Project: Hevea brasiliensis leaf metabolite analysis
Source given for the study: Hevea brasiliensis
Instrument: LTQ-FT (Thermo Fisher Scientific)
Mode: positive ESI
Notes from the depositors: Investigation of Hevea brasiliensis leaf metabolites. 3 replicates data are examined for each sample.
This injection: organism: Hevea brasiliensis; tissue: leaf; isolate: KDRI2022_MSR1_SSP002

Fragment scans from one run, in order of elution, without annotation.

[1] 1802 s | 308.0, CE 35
       m/z        int
---------------------
     175.1          9
     180.1          3
     202.1         27
     208.1          8
     209.2         10
     216.1          2
     222.9          3
     238.0          3
     240.0          1
     244.1         87
     245.1         13
     265.9         53
     280.0        100

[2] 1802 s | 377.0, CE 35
       m/z        int
---------------------
     308.0         29
     309.0        100

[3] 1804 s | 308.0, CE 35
       m/z        int
---------------------
     175.0          8
     180.0          3
     202.1         28
     208.1          8
     209.1         10
     216.0          3
     223.0          2
     238.1          3
     240.0          1
     244.1         87
     245.1         12
     266.0         54
     280.0        100

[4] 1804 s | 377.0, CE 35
       m/z        int
---------------------
     308.0         30
     309.0        100

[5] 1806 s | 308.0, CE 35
       m/z        int
---------------------
     106.2          1
     175.1          8
     180.1          4
     202.0         28
     208.1          8
     209.2         10
     216.1          2
     223.0          2
     237.9          4
     240.1          1
     244.0         91
     245.1         12
     266.0         55
     280.0        100

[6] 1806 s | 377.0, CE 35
       m/z        int
---------------------
     308.0         30
     309.0        100

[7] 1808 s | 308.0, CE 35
       m/z        int
---------------------
     175.0          9
     180.0          3
     202.1         29
     208.1          8
     209.1         10
     216.1          2
     223.0          2
     238.0          3
     244.0         94
     245.1         14
     265.9         57
     280.0        100

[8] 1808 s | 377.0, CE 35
       m/z        int
---------------------
     308.0         31
     309.0        100

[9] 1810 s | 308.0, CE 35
       m/z        int
---------------------
     106.1          1
     175.0          8
     180.1          3
     202.0         29
     208.1          8
     209.1          9
     216.1          2
     223.1          2
     238.1          3
     240.1          1
     244.1         90
     245.1         13
     265.9         59
     280.0        100

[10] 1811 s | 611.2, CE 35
       m/z        int
---------------------
     174.2          2
     175.3          2
     192.1          1
     195.1         14
     196.2          8
     224.2          2
     225.2          1
     236.1          7
     237.2          3
     303.2         69
     337.3          3
     349.3          2
     365.3          6
     366.2         14
     367.2          3
     368.2          7
     369.2         10
     381.2          2
     397.3         46
     398.3         96
     399.3         14
     414.2          2
     435.3          4
     436.3          8
     437.2         12
     438.3          2
     447.1          2
     448.2         45
     449.2        100
     450.2         17
     465.0         14
     561.3          2
     578.2         35
     579.3          7
     592.4          4
     593.3          5

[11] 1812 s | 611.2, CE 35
       m/z        int
---------------------
     174.1          2
     195.1         10
     196.1          5
     224.1          1
     225.2          2
     236.2          3
     237.2          3
     303.1        100
     337.3          2
     345.2          1
     349.2          2
     365.2          4
     366.3          8
     367.3          2
     368.2          4
     369.3          7
     397.3         33
     398.3         74
     399.3          9
     405.3          1
     414.2          1
     435.2          2
     436.2          5
     437.2          9
     438.3          1
     447.3          2
     448.3         31
     449.2         77
     450.3         12
     465.0         24
     561.3          1
     578.3         26
     579.4          5
     592.4          2
     593.3          3

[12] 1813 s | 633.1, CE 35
       m/z        int
---------------------
     325.1          4
     331.1        100
     332.2          1
     487.2         21
     600.2          2
     605.2          4
     615.1          2

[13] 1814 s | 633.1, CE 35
       m/z        int
---------------------
     325.1          4
     331.1        100
     487.1         24
     488.2          1
     600.3          1
     605.2          4
     615.2          2

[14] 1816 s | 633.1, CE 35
       m/z        int
---------------------
     325.0          5
     331.1        100
     487.2         23
     605.3          5
     615.1          3

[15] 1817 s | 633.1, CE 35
       m/z        int
---------------------
     325.1          6
     331.1        100
     459.2          1
     487.1         27
     605.2          5
     615.3          3

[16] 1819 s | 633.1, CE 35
       m/z        int
---------------------
     325.1          5
     331.1        100
     332.1          1
     459.3          1
     478.2          1
     487.1         24
     488.2          1
     605.2          5
     615.2          3

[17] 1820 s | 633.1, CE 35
       m/z        int
---------------------
     185.1          1
     325.1          7
     331.1        100
     459.1          1
     487.1         23
     605.3          5
     615.2          2

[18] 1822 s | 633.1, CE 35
       m/z        int
---------------------
     325.0          8
     331.1        100
     397.1          1
     487.1         27
     605.3          5
     615.2          2

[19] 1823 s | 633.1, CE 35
       m/z        int
---------------------
     325.1          6
     331.1        100
     332.2          1
     487.1         25
     600.4          1
     605.2          5
     615.2          2

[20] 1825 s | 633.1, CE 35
       m/z        int
---------------------
     243.1          1
     325.1          6
     331.1        100
     487.1         28
     600.2          2
     605.2          5
     615.2          3

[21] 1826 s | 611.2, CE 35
       m/z        int
---------------------
     174.2          1
     175.2          1
     195.1          9
     196.2          4
     224.1          1
     236.2          5
     237.2          3
     303.1        100
     337.3          1
     345.2          1
     349.2          1
     365.3          5
     366.3          8
     367.3          2
     368.3          4
     369.2          6
     370.2          1
     381.4          2
     397.2         27
     398.2         66
     399.3          9
     414.4          1
     435.2          2
     436.3          6
     437.2          8
     438.2          1
     447.1          2
     448.2         29
     449.2         66
     450.2         10
     465.0         22
     561.2          2
     578.3         23
     579.3          4
     592.3          2
     593.3          4

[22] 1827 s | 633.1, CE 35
       m/z        int
---------------------
     325.0          8
     331.1        100
     332.1          1
     487.1         27
     600.3          4
     605.1          5
     615.1          3

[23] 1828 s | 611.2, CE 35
       m/z        int
---------------------
     174.2          2
     175.2          2
     195.1         12
     196.1          7
     224.1          2
     225.3          1
     236.2          6
     237.2          4
     303.1         79
     337.2          2
     349.2          2
     354.3          2
     365.2          6
     366.3         11
     367.2          2
     368.2          6
     369.2         11
     381.3          2
     397.2         46
     398.2         98
     399.4         14
     434.2          2
     435.3          3
     436.2          7
     437.2         13
     438.2          1
     448.2         42
     449.2        100
     450.3         17
     465.0         15
     561.4          2
     577.4          2
     578.3         31
     579.4          7
     592.3          3
     593.3          5

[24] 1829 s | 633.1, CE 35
       m/z        int
---------------------
     325.2          5
     331.1        100
     397.0          1
     459.1          1
     487.1         25
     600.2          9
     601.2          2
     605.2          5
     615.3          3

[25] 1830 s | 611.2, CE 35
       m/z        int
---------------------
     174.1          3
     192.1          2
     195.1         13
     196.1          6
     224.3          2
     225.3          1
     236.2          7
     237.2          4
     303.1         31
     337.2          2
     354.3          2
     365.3          5
     366.2         12
     367.2          3
     368.2          6
     369.2         10
     370.2          2
     381.3          2
     397.2         42
     398.3         98
     399.3         15
     414.3          2
     434.4          2
     435.5          3
     436.3          7
     437.2         13
     438.3          2
     448.3         42
     449.3        100
     450.2         17
     465.2          6
     561.3          2
     578.3         32
     579.3          7
     592.2          3
     593.2          5

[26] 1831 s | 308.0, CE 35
       m/z        int
---------------------
     106.0          1
     175.0          9
     180.1          3
     202.0         28
     208.1          8
     209.2          9
     216.1          2
     223.0          2
     238.0          4
     244.1         90
     245.1         12
     266.0         52
     280.0        100

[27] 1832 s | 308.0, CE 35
       m/z        int
---------------------
     175.1          8
     180.0          4
     202.0         28
     208.1          7
     209.1         10
     216.0          3
     222.9          2
     238.1          3
     244.0         87
     245.0         12
     266.0         51
     280.0        100

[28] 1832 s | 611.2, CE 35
       m/z        int
---------------------
     174.1          2
     175.2          1
     192.1          2
     195.1         13
     196.2          6
     224.2          1
     236.2          6
     237.2          5
     303.1         25
     336.3          1
     337.2          2
     349.2          3
     365.3          7
     366.3         13
     367.4          3
     368.3          6
     369.2         10
     381.3          1
     397.3         41
     398.3        100
     399.4         15
     413.2          2
     435.2          3
     436.3          8
     437.3         12
     438.3          2
     448.2         43
     449.3        100
     450.4         16
     465.1          7
     543.2          4
     561.5          2
     578.2         32
     579.4          8
     592.3          3
     593.4          5

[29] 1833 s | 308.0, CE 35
       m/z        int
---------------------
     175.0          9
     180.2          4
     202.0         30
     208.1          8
     209.1         10
     216.2          2
     223.1          2
     238.0          3
     244.1         89
     245.1         14
     266.0         50
     280.0        100

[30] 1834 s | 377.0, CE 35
       m/z        int
---------------------
     308.0         31
     309.0        100

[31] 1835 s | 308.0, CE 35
       m/z        int
---------------------
     175.0          8
     180.0          3
     202.0         28
     208.1          7
     209.2          9
     216.0          3
     223.0          2
     238.0          3
     244.1         86
     245.1         14
     266.0         55
     280.0        100

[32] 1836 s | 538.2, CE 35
       m/z        int
---------------------
     161.0          2
     175.1          2
     193.2          3
     251.2          2
     285.4          1
     305.2          2
     311.1         41
     323.3         12
     329.2          5
     332.8          2
     340.1          3
     341.0         40
     346.8          2
     358.4          3
     359.1         19
     376.4          3
     419.1          3
     426.3          2
     437.5          1
     442.1          2
     449.9          2
     469.5          4
     470.7          3
     481.2          5
     492.2          3
     493.1          2
     502.9        100
     506.1          1
     506.9          2
     509.7          2
     514.2          2
     520.5          9
     521.4          6
     522.4          2
     529.1          5
     529.9          8

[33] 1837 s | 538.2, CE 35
       m/z        int
---------------------
     161.2          2
     193.1          3
     213.3          1
     217.2          2
     251.2          2
     279.2          3
     311.2         25
     323.2         30
     341.0         44
     358.2          2
     358.8         23
     376.1          2
     393.1          2
     394.1          4
     400.9          2
     426.1          5
     433.9          2
     439.6          2
     458.8          2
     470.7          4
     472.8          4
     481.3         10
     491.0          3
     496.3          2
     499.0          2
     502.3          6
     502.9        100
     508.5          2
     510.5          4
     516.4          2
     520.1          6
     520.9         19
     523.4          4
     524.1          1
     529.2          3
     529.9         10

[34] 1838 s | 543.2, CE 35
       m/z        int
---------------------
     185.1          8
     308.6          2
     309.2         43
     323.2          1
     335.2          1
     337.3          2
     351.2          5
     362.7          3
     363.3         12
     381.1         84
     382.0          1
     437.8          1
     475.1          1
     495.4          1
     497.1          1
     499.1          2
     513.2        100
     514.0          1
     525.2         47
     526.2          1
     528.2          4

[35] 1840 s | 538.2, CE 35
       m/z        int
---------------------
     175.0          2
     187.1          2
     193.1          3
     217.2          3
     251.2          2
     279.3          4
     291.0          1
     300.1          2
     311.1         29
     313.0          2
     323.1         23
     329.1          4
     333.4          1
     340.4          4
     341.1         49
     358.9         18
     396.2          1
     397.2          2
     425.6          3
     433.3          1
     469.9          4
     472.8          3
     476.1          1
     477.5          1
     478.4          1
     481.6          5
     485.3          2
     490.4          2
     491.3          2
     492.9          3
     502.4         18
     503.1        100
     510.4          2
     520.4         10
     521.2          8
     529.8         12

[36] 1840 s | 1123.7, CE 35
       m/z        int
---------------------
     863.5          2
     898.6          2
     948.6          1
     994.6          7
    1037.7          4
    1061.7          1
    1065.6        100
    1066.6          3
    1095.6          4
    1105.7         24

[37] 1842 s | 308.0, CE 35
       m/z        int
---------------------
     175.0          8
     180.0          3
     202.1         28
     208.1          8
     209.1          9
     216.0          2
     223.0          2
     238.1          3
     244.1         87
     245.1         12
     266.0         51
     280.0        100

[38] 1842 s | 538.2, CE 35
       m/z        int
---------------------
     161.2          2
     175.1          3
     187.1          4
     193.1          6
     279.3          6
     305.4          3
     307.9          2
     311.2         20
     315.4          2
     323.2         17
     341.0         26
     359.0         16
     366.9          6
     375.3          3
     407.6          6
     414.4          2
     418.5          4
     426.1          3
     438.1          4
     439.4          2
     442.7          3
     453.3          3
     457.3          6
     458.0          3
     470.0          7
     478.9          5
     481.0          5
     481.9          3
     488.9          2
     490.0          4
     502.9        100
     507.1          3
     510.2         10
     520.7         27
     522.2          3
     529.6         17

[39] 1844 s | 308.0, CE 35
       m/z        int
---------------------
     175.0          8
     180.1          3
     202.1         29
     208.1          7
     209.2         10
     216.1          3
     223.0          2
     238.0          3
     240.0          1
     244.0         92
     245.1         12
     266.0         53
     280.0        100

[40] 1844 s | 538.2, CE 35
       m/z        int
---------------------
     193.0          6
     195.0          5
     279.1          6
     291.1          5
     311.2         44
     323.3         37
     329.2          8
     340.1          5
     341.1         71
     358.9         25
     372.4          4
     374.8          4
     387.2          9
     393.9          8
     400.9          4
     426.1          7
     458.6          7
     470.0          7
     470.8          9
     473.0          5
     481.4         15
     489.8          4
     491.9          4
     494.9          7
     502.3          8
     503.1        100
     509.2          9
     513.8          7
     514.8          4
     519.7          5
     520.3         13
     521.1         25
     522.2          5
     526.0          4
     529.5         45
     530.3          4
